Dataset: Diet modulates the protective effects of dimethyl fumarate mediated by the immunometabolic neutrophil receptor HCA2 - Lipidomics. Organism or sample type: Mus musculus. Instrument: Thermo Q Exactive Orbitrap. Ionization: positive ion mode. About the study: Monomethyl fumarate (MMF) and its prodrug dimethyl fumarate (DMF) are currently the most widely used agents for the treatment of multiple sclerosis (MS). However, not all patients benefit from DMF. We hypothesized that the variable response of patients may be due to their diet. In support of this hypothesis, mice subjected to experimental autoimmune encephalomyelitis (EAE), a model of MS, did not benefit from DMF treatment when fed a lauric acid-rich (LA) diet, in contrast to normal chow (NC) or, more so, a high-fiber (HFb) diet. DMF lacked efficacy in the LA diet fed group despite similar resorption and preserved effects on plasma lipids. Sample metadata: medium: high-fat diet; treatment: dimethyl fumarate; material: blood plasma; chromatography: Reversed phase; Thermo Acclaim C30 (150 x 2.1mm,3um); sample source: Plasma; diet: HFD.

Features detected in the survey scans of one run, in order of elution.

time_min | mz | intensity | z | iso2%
22.43 | 1218.955 | 2.0e5 | - | -
22.43 | 927.747 | 1.9e5 | - | -
22.43 | 901.733 | 1.9e5 | - | -
22.47 | 621.621 | 5.1e6 | 1 | 11
22.47 | 878.869 | 1.8e5 | - | -
22.47 | 902.892 | 1.8e5 | - | -
22.47 | 580.541 | 1.8e5 | - | -
22.50 | 894.891 | 3.2e6 | 1 | 20
22.50 | 899.846 | 2.8e6 | 1 | -
22.50 | 990.948 | 7.5e5 | 1 | -
22.50 | 650.657 | 5.5e5 | - | -
22.50 | 1016.964 | 4.4e5 | 1 | -
22.50 | 972.883 | 3.0e5 | 1 | -
22.50 | 1042.980 | 2.8e5 | 1 | -
22.50 | 1068.996 | 2.4e5 | 1 | -
22.50 | 876.877 | 2.3e5 | - | -
22.50 | 651.612 | 2.2e5 | 1 | -
22.50 | 850.864 | 2.0e5 | 1 | -
22.52 | 1095.012 | 3.8e5 | 1 | -
22.52 | 960.939 | 2.7e5 | 1 | -
22.52 | 995.905 | 2.2e5 | 1 | -
22.56 | 964.933 | 1.3e6 | 1 | 19
22.56 | 969.889 | 4.1e5 | 1 | 22
22.56 | 661.651 | 2.4e5 | 1 | -
22.59 | 934.923 | 4.2e5 | 1 | 20
22.59 | 939.879 | 3.9e5 | 1 | 21
22.62 | 1331.260 | 2.1e6 | 1 | 54
22.62 | 1336.213 | 5.4e5 | 1 | 53
22.62 | 913.864 | 3.3e5 | 1 | -
22.62 | 635.638 | 3.3e5 | - | -
22.62 | 908.908 | 2.9e5 | 1 | 31
22.62 | 965.893 | 1.8e5 | - | -
22.64 | 1004.965 | 1.7e5 | 1 | -
22.67 | 979.909 | 7.0e5 | 1 | 25
22.67 | 890.897 | 1.9e5 | 1 | 28
22.67 | 1121.029 | 1.7e5 | 1 | -
22.70 | 974.954 | 1.1e6 | 1 | 27
22.70 | 978.948 | 4.4e5 | 1 | 18
22.70 | 1109.029 | 2.5e5 | 1 | -
22.72 | 675.669 | 1.0e6 | 1 | -
